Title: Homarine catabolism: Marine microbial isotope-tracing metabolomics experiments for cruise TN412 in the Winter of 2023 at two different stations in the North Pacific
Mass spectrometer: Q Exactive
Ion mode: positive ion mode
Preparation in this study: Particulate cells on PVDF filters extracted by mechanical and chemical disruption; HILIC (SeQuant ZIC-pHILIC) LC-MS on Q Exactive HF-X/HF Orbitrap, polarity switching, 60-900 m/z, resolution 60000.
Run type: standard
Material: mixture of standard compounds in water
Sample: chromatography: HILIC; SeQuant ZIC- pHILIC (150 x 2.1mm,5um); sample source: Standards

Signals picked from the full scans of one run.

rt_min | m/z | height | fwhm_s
16.52 | 142.002 | 8.1e4 | 173
16.52 | 499.951 | 3.0e4 | 83
16.52 | 60.082 | 3.0e4 | 32
16.52 | 310.988 | 2.4e4 | 7
16.52 | 259.008 | 2.3e4 | 10
16.52 | 280.999 | 2.0e4 | 10
16.54 | 223.096 | 4.7e4 | 10
16.54 | 234.134 | 3.1e4 | 25
16.54 | 650.884 | 2.5e4 | 36
16.54 | 142.996 | 2.4e4 | 35
16.55 | 93.022 | 9.4e4 | 73
16.55 | 105.045 | 3.1e4 | 115
16.55 | 105.074 | 2.8e4 | 74
16.55 | 178.123 | 2.8e4 | 15
16.57 | 229.072 | 2.6e4 | 8
16.57 | 438.998 | 2.4e4 | 22
16.57 | 248.170 | 2.2e4 | 5
16.58 | 228.196 | 1.1e5 | 497
16.58 | 144.138 | 8.2e4 | 21
16.58 | 282.030 | 5.1e4 | 32
16.58 | 270.012 | 4.8e4 | 87
16.58 | 313.143 | 3.9e4 | 21
16.58 | 153.091 | 3.0e4 | 35
16.58 | 141.091 | 2.7e4 | 38
16.58 | 270.166 | 2.4e4 | 6
16.58 | 320.109 | 2.3e4 | 14
16.58 | 188.486 | 2.2e4 | 8
16.60 | 297.049 | 3.3e4 | 39
16.60 | 183.033 | 2.6e4 | 60
16.60 | 101.028 | 2.3e4 | 13
16.60 | 202.997 | 2.2e4 | 13
16.60 | 219.990 | 2.1e4 | 11
16.60 | 101.071 | 2.1e4 | 23
16.61 | 352.980 | 4.3e4 | 109
16.61 | 649.882 | 4.0e4 | 89
16.61 | 115.095 | 3.8e4 | 101
16.61 | 164.136 | 3.2e4 | 44
16.61 | 439.995 | 2.3e4 | 9
16.63 | 60.064 | 1.1e5 | 67
16.63 | 233.150 | 8.8e4 | 15
16.63 | 165.064 | 3.0e4 | 14
16.63 | 67.055 | 2.9e4 | 13
16.63 | 525.894 | 2.6e4 | 12
16.63 | 213.093 | 2.3e4 | 45
16.63 | 87.056 | 2.1e4 | 66
16.64 | 243.016 | 3.3e4 | 54
16.64 | 354.099 | 3.3e4 | 54
16.66 | 131.090 | 3.6e4 | 17
16.66 | 119.036 | 2.2e4 | 11
16.66 | 184.057 | 2.1e4 | 17
16.68 | 241.004 | 3.7e4 | 62
16.68 | 122.097 | 3.0e4 | 52
16.68 | 102.013 | 2.5e4 | 48
16.68 | 227.200 | 2.2e4 | 21
16.68 | 253.953 | 2.1e4 | 10
16.69 | 96.081 | 5.5e4 | 30
16.69 | 112.087 | 2.5e4 | 9
16.71 | 161.096 | 5.7e4 | 65
16.71 | 222.952 | 2.4e4 | 7
16.71 | 100.040 | 2.3e4 | 17
16.74 | 327.001 | 2.2e4 | 13
16.75 | 90.526 | 2.9e4 | 23
16.75 | 475.934 | 2.4e4 | 20
16.77 | 73.532 | 4.8e4 | 13
16.77 | 544.938 | 2.8e4 | 25
16.78 | 139.112 | 2.4e4 | 28
16.78 | 129.128 | 2.3e4 | 69
16.78 | 153.091 | 2.3e4 | 7
16.78 | 195.975 | 2.2e4 | 10
16.80 | 94.547 | 5.9e4 | 6
16.81 | 83.536 | 6.2e4 | 18
16.81 | 368.097 | 3.3e4 | 54
16.81 | 178.123 | 2.3e4 | 6
16.81 | 280.002 | 2.2e4 | 17
16.81 | 172.153 | 2.1e4 | 8
16.83 | 647.884 | 4.6e4 | 19
16.83 | 130.159 | 2.5e4 | 46
16.83 | 142.996 | 2.5e4 | 18
16.83 | 604.894 | 2.1e4 | 12
16.84 | 83.038 | 4.1e4 | 74
16.84 | 454.961 | 3.3e4 | 64
16.86 | 105.070 | 2.7e4 | 41
16.86 | 121.966 | 2.7e4 | 9
16.86 | 229.072 | 2.1e4 | 8
16.86 | 353.981 | 2.1e4 | 19
16.88 | 543.941 | 2.2e4 | 50
16.89 | 196.961 | 3.7e4 | 28
16.89 | 290.269 | 2.7e4 | 44
16.91 | 101.028 | 3.1e4 | 12
16.91 | 144.052 | 2.2e4 | 11
16.92 | 117.102 | 2.6e4 | 31
16.94 | 259.008 | 2.4e4 | 130
16.94 | 229.199 | 2.4e4 | 13
16.95 | 142.048 | 2.0e4 | 6
16.97 | 77.039 | 5.9e4 | 6
16.97 | 229.072 | 2.4e4 | 66
16.97 | 712.878 | 2.2e4 | 4
16.98 | 126.091 | 2.4e4 | 31
16.98 | 178.123 | 2.4e4 | 24
16.98 | 184.057 | 2.2e4 | 72
17.00 | 563.977 | 3.2e4 | 10
17.00 | 83.039 | 2.9e4 | 27
17.00 | 100.040 | 2.4e4 | 32
17.03 | 628.908 | 2.2e4 | 22
17.05 | 74.061 | 8.9e4 | 84
17.05 | 439.995 | 2.9e4 | 33
17.05 | 255.985 | 2.6e4 | 26
17.05 | 185.117 | 2.2e4 | 12
17.05 | 126.035 | 2.2e4 | 9
17.06 | 77.039 | 5.1e4 | 7
17.08 | 626.910 | 2.5e4 | 18
17.08 | 101.028 | 2.5e4 | 12
17.08 | 153.091 | 2.5e4 | 10
17.08 | 496.917 | 2.2e4 | 24
17.09 | 73.065 | 6.8e4 | 235
17.11 | 117.091 | 2.5e4 | 36
17.11 | 87.056 | 2.4e4 | 61
17.12 | 307.956 | 2.6e4 | 23
17.12 | 138.027 | 2.4e4 | 39
17.15 | 181.122 | 2.3e4 | 18
17.15 | 284.988 | 2.0e4 | 16
17.17 | 308.990 | 4.1e4 | 9
17.17 | 108.081 | 2.2e4 | 44
17.18 | 240.986 | 2.7e4 | 37
17.18 | 219.990 | 2.1e4 | 23
17.20 | 396.036 | 2.1e4 | 5
17.22 | 153.091 | 2.4e4 | 17
17.22 | 212.938 | 2.1e4 | 51
17.23 | 171.102 | 2.3e4 | 30
17.25 | 94.546 | 9.9e4 | 15
17.25 | 77.039 | 6.1e4 | 21
17.25 | 398.968 | 3.1e4 | 40
17.26 | 238.988 | 7.4e4 | 366
17.26 | 111.081 | 2.4e4 | 29
17.26 | 60.058 | 2.1e4 | 7
17.26 | 191.957 | 2.1e4 | 26
17.26 | 339.264 | 2.1e4 | 68
17.26 | 178.963 | 2.1e4 | 23
17.28 | 127.075 | 2.1e4 | 9
17.29 | 91.543 | 4.9e4 | 21
17.29 | 267.976 | 3.5e4 | 9
17.29 | 101.028 | 2.7e4 | 14
17.29 | 456.959 | 2.2e4 | 13
17.29 | 122.060 | 2.1e4 | 10
17.31 | 475.934 | 2.7e4 | 57
17.32 | 226.180 | 2.2e4 | 33
17.32 | 185.117 | 2.1e4 | 10
17.32 | 84.064 | 2.1e4 | 9
17.32 | 113.060 | 2.1e4 | 19
17.35 | 143.030 | 7.4e4 | 83
17.35 | 353.981 | 2.1e4 | 22
17.37 | 101.071 | 2.2e4 | 146
17.39 | 94.547 | 5.2e4 | 15
17.39 | 140.021 | 2.5e4 | 32
17.39 | 151.097 | 2.3e4 | 8
17.40 | 650.883 | 2.2e4 | 67
17.42 | 185.026 | 2.7e4 | 29
17.42 | 60.058 | 2.6e4 | 8
17.45 | 84.056 | 2.2e4 | 19
17.46 | 101.028 | 2.9e4 | 14
17.46 | 142.086 | 2.6e4 | 65
17.46 | 99.041 | 2.1e4 | 47
17.48 | 525.894 | 2.8e4 | 34
17.49 | 111.081 | 2.4e4 | 25
17.51 | 113.110 | 5.1e4 | 81
17.53 | 98.978 | 2.8e4 | 76
17.53 | 112.051 | 2.8e4 | 15
17.53 | 280.002 | 2.1e4 | 6
17.54 | 77.039 | 6.0e4 | 7
17.59 | 101.028 | 3.3e4 | 56
17.59 | 178.123 | 2.7e4 | 17
17.60 | 94.546 | 9.1e4 | 21
17.63 | 392.288 | 4.5e4 | 7
17.63 | 255.985 | 2.5e4 | 15
17.63 | 400.244 | 2.1e4 | 42
17.65 | 122.097 | 2.6e4 | 100
17.66 | 219.989 | 2.1e4 | 62
17.66 | 93.041 | 2.0e4 | 59
17.68 | 438.998 | 2.4e4 | 49
17.70 | 77.039 | 6.6e4 | 14
17.70 | 171.138 | 2.8e4 | 39
17.70 | 172.153 | 2.4e4 | 20
17.70 | 341.104 | 2.4e4 | 39
17.70 | 114.559 | 2.3e4 | 9
17.73 | 605.893 | 2.7e4 | 113
17.73 | 156.983 | 2.6e4 | 61
17.73 | 604.895 | 2.5e4 | 11
17.73 | 101.985 | 2.1e4 | 12
17.74 | 125.096 | 2.8e4 | 38
17.74 | 626.909 | 2.3e4 | 20
17.74 | 240.986 | 2.3e4 | 28
17.74 | 712.878 | 2.2e4 | 8
17.74 | 140.107 | 2.1e4 | 16
17.76 | 111.092 | 4.3e4 | 9
17.76 | 96.056 | 2.1e4 | 108
17.76 | 192.990 | 2.1e4 | 6
17.79 | 124.051 | 3.4e4 | 141
17.80 | 234.185 | 2.7e4 | 42
17.80 | 320.109 | 2.1e4 | 43
17.82 | 111.117 | 3.8e4 | 30
